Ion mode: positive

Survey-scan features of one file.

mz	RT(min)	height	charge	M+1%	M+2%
397.196	15.80	5.6e1	-	-	-
522.476	15.80	4.5e1	-	-	-
614.517	15.80	4.1e1	-	-	-
657.577	15.80	2.7e1	-	-	-
547.470	15.80	2.1e1	-	-	-
699.613	15.80	1.8e1	-	-	-
767.398	15.80	1.3e1	-	-	-
616.546	15.80	5.3e1	-	-	-
600.506	15.80	4.6e1	-	-	-
678.636	15.80	3.8e1	-	-	-
765.426	15.80	1.6e1	-	-	-
419.290	15.80	1.3e1	-	-	-
539.492	15.81	3.7e1	-	-	-
631.559	15.81	3.6e1	-	-	-
664.628	15.82	6.4e1	-	-	-
609.574	15.82	5.5e1	-	-	-
574.501	15.82	5.1e1	-	-	-
589.499	15.82	3.4e1	-	-	-
686.607	15.82	3.3e1	-	-	-
442.290	15.82	2.1e1	-	-	-
105.962	15.82	1.1e1	-	-	-
579.516	15.83	6.0e1	-	-	-
621.569	15.83	4.4e1	-	-	-
529.336	15.83	3.8e1	-	-	-
146.984	15.83	3.2e1	-	-	-
700.602	15.83	3.1e1	-	-	-
716.637	15.83	3.0e1	-	-	-
506.438	15.83	2.9e1	-	-	-
427.276	15.83	2.5e1	-	-	-
587.492	15.83	2.4e1	-	-	-
102.135	15.83	1.5e1	-	-	-
456.430	15.83	1.1e1	-	-	-
607.555	15.84	5.1e1	-	-	-
660.586	15.84	4.7e1	-	-	-
541.517	15.84	2.5e1	-	-	-
714.633	15.84	2.3e1	-	-	-
758.695	15.84	1.4e1	-	-	-
158.964	15.84	1.2e1	-	-	-
638.605	15.85	5.6e1	-	-	-
526.499	15.85	4.5e1	-	-	-
619.548	15.85	4.4e1	-	-	-
141.988	15.85	3.9e1	-	-	-
704.652	15.85	3.5e1	-	-	-
184.985	15.86	6.1e1	-	-	-
602.524	15.86	5.9e1	-	-	-
635.583	15.86	3.4e1	-	-	-
413.247	15.86	2.8e1	-	-	-
715.150	15.86	2.3e1	-	-	-
548.479	15.86	5.3e1	-	-	-
563.505	15.86	3.1e1	-	-	-
711.623	15.86	1.0e1	-	-	-
588.504	15.87	5.8e1	-	-	-
524.483	15.87	5.4e1	-	-	-
658.577	15.87	4.6e1	-	-	-
338.323	15.87	2.3e1	-	-	-
544.449	15.87	1.9e1	-	-	-
744.683	15.87	1.7e1	-	-	-
633.373	15.87	1.1e1	-	-	-
644.562	15.88	4.9e1	-	-	-
591.530	15.88	4.3e1	-	-	-
656.554	15.88	4.1e1	-	-	-
498.461	15.88	3.7e1	-	-	-
645.557	15.88	3.4e1	-	-	-
542.531	15.88	2.8e1	-	-	-
627.501	15.88	2.3e1	-	-	-
511.474	15.88	2.0e1	-	-	-
701.624	15.88	1.9e1	-	-	-
716.149	15.88	1.1e1	-	-	-
582.547	15.89	5.8e1	-	-	-
630.559	15.89	5.7e1	-	-	-
560.473	15.89	4.6e1	-	-	-
676.615	15.89	4.5e1	-	-	-
635.572	15.89	4.1e1	-	-	-
675.602	15.89	3.7e1	-	-	-
182.960	15.89	3.3e1	-	-	-
537.484	15.89	3.0e1	-	-	-
427.282	15.89	2.6e1	-	-	-
265.956	15.89	1.3e1	-	-	-
663.395	15.89	1.0e1	-	-	-
393.283	15.89	9.1e0	-	-	-
628.536	15.90	3.5e1	-	-	-
243.879	15.90	3.2e1	-	-	-
671.579	15.90	2.3e1	-	-	-
524.492	15.91	5.8e1	-	-	-
617.534	15.91	3.6e1	-	-	-
601.520	15.91	2.5e1	-	-	-
506.445	15.91	2.5e1	-	-	-
518.436	15.91	2.2e1	-	-	-
602.528	15.91	6.2e1	-	-	-
512.488	15.91	4.8e1	-	-	-
619.556	15.91	4.1e1	-	-	-
672.600	15.91	3.8e1	-	-	-
651.608	15.91	3.2e1	-	-	-
687.605	15.91	2.7e1	-	-	-
673.592	15.91	2.7e1	-	-	-
504.427	15.91	1.6e1	-	-	-
600.379	15.91	1.3e1	-	-	-
814.461	15.92	4.8e1	-	-	-
549.474	15.92	3.2e1	-	-	-
629.535	15.92	2.8e1	-	-	-
677.613	15.92	2.6e1	-	-	-
665.612	15.92	2.6e1	-	-	-
273.160	15.92	2.2e1	-	-	-
719.654	15.92	1.7e1	-	-	-
540.509	15.93	6.4e1	1	38	-
574.501	15.93	4.8e1	-	-	-
551.496	15.93	3.7e1	-	-	-
625.602	15.93	3.1e1	-	-	-
815.444	15.93	2.1e1	-	-	-
650.596	15.94	6.0e1	-	-	-
522.471	15.94	5.1e1	-	-	-
661.596	15.94	3.7e1	-	-	-
575.480	15.94	3.4e1	-	-	-
413.241	15.94	2.6e1	-	-	-
730.654	15.94	2.4e1	-	-	-
558.471	15.94	2.4e1	-	-	-
652.615	15.95	6.0e1	-	-	-
616.538	15.95	5.8e1	-	-	-
532.452	15.95	3.4e1	-	-	-
530.431	15.95	1.9e1	-	-	-
215.120	15.95	1.9e1	-	-	-
472.457	15.95	1.4e1	-	-	-
526.495	15.96	5.5e1	-	-	-
633.569	15.96	4.2e1	-	-	-
628.546	15.96	4.0e1	-	-	-
643.546	15.96	3.2e1	-	-	-
285.290	15.96	3.0e1	-	-	-
553.509	15.97	4.5e1	-	-	-
686.607	15.97	4.4e1	-	-	-
738.664	15.97	1.8e1	-	-	-
102.134	15.97	1.5e1	-	-	-
621.373	15.97	1.5e1	-	-	-
610.582	15.97	6.1e1	-	-	-
577.508	15.97	5.0e1	-	-	-
704.645	15.97	3.9e1	-	-	-
586.490	15.97	3.8e1	-	-	-
556.540	15.97	3.5e1	-	-	-
617.544	15.97	3.3e1	-	-	-
663.607	15.97	3.2e1	-	-	-
223.982	15.97	2.4e1	-	-	-
661.401	15.97	1.1e1	-	-	-
688.612	15.98	4.1e1	-	-	-
700.606	15.98	3.2e1	-	-	-
507.232	15.98	1.8e1	-	-	-
670.573	15.99	3.9e1	-	-	-
539.504	15.99	3.6e1	-	-	-
563.486	15.99	3.5e1	-	-	-
656.568	15.99	3.4e1	-	-	-
533.453	15.99	1.8e1	-	-	-
621.568	16.00	4.9e1	-	-	-
547.468	16.00	3.1e1	-	-	-
615.361	16.00	3.0e1	-	-	-
229.133	16.00	2.9e1	-	-	-
839.431	16.00	1.5e1	-	-	-
619.383	16.00	1.4e1	-	-	-
397.270	16.01	6.4e1	1	28	-
579.536	16.01	5.1e1	-	-	-
561.472	16.01	3.2e1	-	-	-
732.658	16.01	2.5e1	-	-	-
627.525	16.01	2.5e1	-	-	-
601.509	16.01	2.3e1	-	-	-
726.624	16.01	2.2e1	-	-	-
293.276	16.01	2.1e1	-	-	-
715.152	16.01	1.8e1	-	-	-
616.354	16.01	1.3e1	-	-	-
365.096	16.01	1.2e1	-	-	-
102.098	16.01	1.0e1	-	-	-
772.685	16.01	8.1e0	-	-	-
622.587	16.02	6.5e1	-	-	-
630.549	16.02	5.3e1	-	-	-
688.621	16.02	3.5e1	-	-	-
575.500	16.02	3.0e1	-	-	-
349.253	16.02	2.7e1	-	-	-
597.585	16.02	2.6e1	-	-	-
338.326	16.02	2.4e1	-	-	-
165.992	16.02	1.3e1	-	-	-
593.534	16.02	5.1e1	-	-	-
678.629	16.02	5.1e1	-	-	-
692.657	16.02	4.4e1	-	-	-
623.577	16.02	4.0e1	-	-	-
615.507	16.02	3.1e1	-	-	-
665.630	16.02	2.9e1	-	-	-
102.130	16.02	1.9e1	-	-	-
129.990	16.02	1.9e1	-	-	-
171.151	16.02	1.5e1	-	-	-
422.320	16.02	1.4e1	-	-	-
658.579	16.03	4.3e1	-	-	-
649.581	16.03	4.2e1	-	-	-
657.560	16.03	2.9e1	-	-	-
714.643	16.03	2.5e1	-	-	-
655.528	16.03	2.3e1	-	-	-
223.987	16.03	2.0e1	-	-	-
759.639	16.03	1.8e1	-	-	-
699.590	16.03	1.7e1	-	-	-
633.562	16.04	5.6e1	-	-	-
522.476	16.04	4.9e1	-	-	-
567.520	16.04	4.9e1	-	-	-
146.985	16.04	3.6e1	-	-	-
583.562	16.04	3.5e1	-	-	-
243.876	16.04	3.2e1	-	-	-
525.488	16.04	2.6e1	-	-	-
720.680	16.04	2.3e1	-	-	-
102.135	16.04	1.5e1	-	-	-
602.518	16.05	6.1e1	-	-	-
574.490	16.05	4.6e1	-	-	-
546.462	16.05	3.2e1	-	-	-
537.482	16.05	2.6e1	-	-	-
226.945	16.05	2.6e1	-	-	-
103.962	16.05	1.8e1	-	-	-
470.448	16.05	1.6e1	-	-	-
100.966	16.05	1.0e1	-	-	-
591.524	16.06	4.9e1	-	-	-
572.476	16.06	3.1e1	-	-	-
687.600	16.06	2.9e1	-	-	-
746.690	16.06	1.8e1	-	-	-
393.277	16.06	1.6e1	-	-	-
534.472	16.07	4.7e1	-	-	-
659.577	16.07	3.5e1	-	-	-
484.456	16.07	2.5e1	-	-	-
182.190	16.07	2.4e1	-	-	-
186.982	16.07	2.2e1	-	-	-
112.524	16.07	2.1e1	-	-	-
811.429	16.08	5.4e1	-	-	-
486.473	16.08	1.7e1	-	-	-
472.464	16.08	1.3e1	-	-	-
170.096	16.08	1.1e1	-	-	-
605.543	16.08	5.3e1	-	-	-
602.529	16.08	5.1e1	-	-	-
591.516	16.08	4.2e1	-	-	-
577.516	16.08	3.9e1	-	-	-
603.509	16.08	3.1e1	-	-	-
663.629	16.08	3.0e1	-	-	-
673.575	16.08	2.8e1	-	-	-
145.956	16.08	2.3e1	-	-	-
485.320	16.08	1.9e1	-	-	-
158.964	16.08	1.7e1	-	-	-
499.480	16.08	1.6e1	-	-	-
607.549	16.09	5.7e1	-	-	-
595.547	16.09	5.6e1	-	-	-
545.449	16.09	2.1e1	-	-	-
511.467	16.09	2.1e1	-	-	-
664.625	16.10	6.1e1	-	-	-
560.482	16.10	4.6e1	-	-	-
565.516	16.10	3.9e1	-	-	-
563.494	16.10	3.8e1	-	-	-
553.521	16.10	3.8e1	-	-	-
575.499	16.10	3.5e1	-	-	-
546.471	16.10	3.4e1	-	-	-
714.632	16.10	3.3e1	-	-	-
720.677	16.10	3.0e1	-	-	-
653.618	16.10	2.6e1	-	-	-
748.685	16.10	2.4e1	-	-	-
692.654	16.11	3.8e1	-	-	-
525.480	16.11	2.2e1	-	-	-
482.445	16.11	2.0e1	-	-	-
610.583	16.12	5.9e1	-	-	-
595.557	16.12	5.1e1	-	-	-
569.539	16.12	4.2e1	-	-	-
614.512	16.12	3.9e1	-	-	-
539.488	16.12	3.8e1	-	-	-
617.534	16.12	3.5e1	-	-	-
561.478	16.12	2.9e1	-	-	-
157.087	16.12	1.5e1	-	-	-
144.987	16.13	5.9e1	-	-	-
532.452	16.13	3.3e1	-	-	-
484.460	16.13	2.3e1	-	-	-
701.624	16.13	2.2e1	-	-	-
654.640	16.13	2.0e1	-	-	-
521.458	16.13	2.0e1	-	-	-
182.965	16.13	3.3e1	-	-	-
689.619	16.13	3.0e1	-	-	-
698.603	16.13	2.6e1	-	-	-
713.620	16.13	1.8e1	-	-	-
526.500	16.14	5.7e1	-	-	-
601.490	16.14	3.4e1	-	-	-
141.986	16.14	3.1e1	-	-	-
623.590	16.14	3.0e1	-	-	-
698.593	16.14	2.6e1	-	-	-
705.645	16.14	2.6e1	-	-	-
693.665	16.14	2.5e1	-	-	-
694.663	16.14	2.1e1	-	-	-
483.433	16.14	1.4e1	-	-	-
581.533	16.15	5.1e1	-	-	-
659.568	16.15	3.6e1	-	-	-
657.547	16.15	3.3e1	-	-	-
273.158	16.15	3.1e1	-	-	-
613.580	16.15	2.3e1	-	-	-
129.988	16.15	2.1e1	-	-	-
506.434	16.15	2.0e1	-	-	-
711.586	16.15	1.4e1	-	-	-
644.554	16.16	4.9e1	-	-	-
553.515	16.16	4.2e1	-	-	-
647.566	16.16	4.0e1	-	-	-
726.632	16.16	2.2e1	-	-	-
158.960	16.16	1.9e1	-	-	-
623.582	16.17	4.8e1	-	-	-
567.525	16.17	4.6e1	-	-	-
628.538	16.17	4.4e1	-	-	-
688.621	16.17	3.9e1	-	-	-
614.529	16.17	3.6e1	-	-	-
539.507	16.17	3.1e1	-	-	-
186.981	16.17	1.8e1	-	-	-
543.536	16.17	1.7e1	-	-	-
928.162	16.17	1.3e1	-	-	-
112.520	16.17	1.2e1	-	-	-
458.435	16.17	1.2e1	-	-	-
609.561	16.18	5.6e1	-	-	-
666.635	16.18	3.7e1	-	-	-
570.550	16.18	3.5e1	-	-	-
600.377	16.18	3.3e1	-	-	-
229.137	16.18	2.8e1	-	-	-
103.962	16.18	2.5e1	-	-	-
558.467	16.18	2.3e1	-	-	-
663.398	16.18	1.7e1	-	-	-
186.977	16.18	1.7e1	-	-	-
676.616	16.19	5.8e1	-	-	-
591.530	16.19	4.6e1	-	-	-
599.374	16.19	4.1e1	-	-	-
551.497	16.19	3.9e1	-	-	-
508.451	16.19	3.5e1	-	-	-
708.641	16.19	3.3e1	-	-	-
535.458	16.19	3.2e1	-	-	-
549.475	16.19	3.1e1	-	-	-
615.505	16.19	3.0e1	-	-	-
514.498	16.19	2.3e1	-	-	-
229.134	16.19	2.3e1	-	-	-
667.662	16.19	1.9e1	-	-	-
136.024	16.19	1.5e1	-	-	-
602.522	16.19	5.5e1	-	-	-
540.516	16.19	5.3e1	-	-	-
658.581	16.19	5.1e1	-	-	-
702.639	16.19	4.3e1	-	-	-
677.609	16.19	4.0e1	-	-	-
690.641	16.19	3.9e1	-	-	-
102.131	16.19	2.1e1	-	-	-
533.448	16.19	1.9e1	-	-	-
638.609	16.20	6.2e1	-	-	-
577.513	16.20	4.1e1	-	-	-
265.958	16.20	3.2e1	-	-	-
523.471	16.20	2.9e1	-	-	-
142.994	16.20	1.3e1	-	-	-
621.567	16.21	6.2e1	-	-	-
680.635	16.21	4.1e1	-	-	-
226.947	16.21	3.1e1	-	-	-
541.511	16.21	2.7e1	-	-	-
496.448	16.21	2.5e1	-	-	-
397.273	16.21	2.0e1	-	-	-
617.368	16.21	1.9e1	-	-	-
630.543	16.22	5.9e1	-	-	-
638.601	16.22	5.6e1	-	-	-
338.329	16.22	3.1e1	-	-	-
597.582	16.22	2.8e1	-	-	-
140.993	16.22	2.2e1	-	-	-
555.397	16.22	1.9e1	-	-	-
419.290	16.22	1.8e1	-	-	-
697.564	16.22	1.8e1	-	-	-
100.018	16.22	1.0e1	-	-	-
601.378	16.23	5.1e1	1	50	-
568.379	16.23	3.7e1	-	-	-
512.483	16.23	3.7e1	-	-	-
129.992	16.23	2.7e1	-	-	-
468.431	16.23	1.5e1	-	-	-
674.596	16.24	5.4e1	-	-	-
692.643	16.24	4.8e1	-	-	-
647.575	16.24	4.2e1	-	-	-
670.569	16.24	3.4e1	-	-	-
645.560	16.24	3.2e1	-	-	-
506.432	16.24	2.4e1	-	-	-
669.551	16.24	2.3e1	-	-	-
111.528	16.24	1.7e1	-	-	-
566.379	16.24	1.1e1	-	-	-
574.497	16.24	5.0e1	-	-	-
699.583	16.24	3.6e1	-	-	-
139.993	16.24	3.1e1	-	-	-
170.095	16.24	1.5e1	-	-	-
619.545	16.25	5.7e1	-	-	-
623.588	16.25	4.4e1	-	-	-
226.952	16.25	3.2e1	-	-	-
674.607	16.26	5.8e1	-	-	-
643.525	16.26	3.3e1	-	-	-
143.960	16.26	3.3e1	-	-	-
158.966	16.26	2.4e1	-	-	-
690.630	16.27	5.2e1	-	-	-
523.478	16.27	2.4e1	-	-	-
697.581	16.27	2.2e1	-	-	-
713.620	16.27	1.8e1	-	-	-
124.092	16.27	1.3e1	-	-	-
644.564	16.28	5.8e1	-	-	-
629.535	16.28	3.8e1	-	-	-
675.597	16.28	3.8e1	-	-	-
226.946	16.28	3.3e1	-	-	-
627.512	16.28	2.9e1	-	-	-
736.684	16.28	2.7e1	-	-	-
100.513	16.28	2.5e1	-	-	-
562.493	16.29	5.5e1	-	-	-
525.485	16.29	3.0e1	-	-	-
141.985	16.29	1.5e1	-	-	-
499.468	16.29	1.2e1	-	-	-
678.628	16.30	5.1e1	-	-	-
591.517	16.30	4.9e1	-	-	-
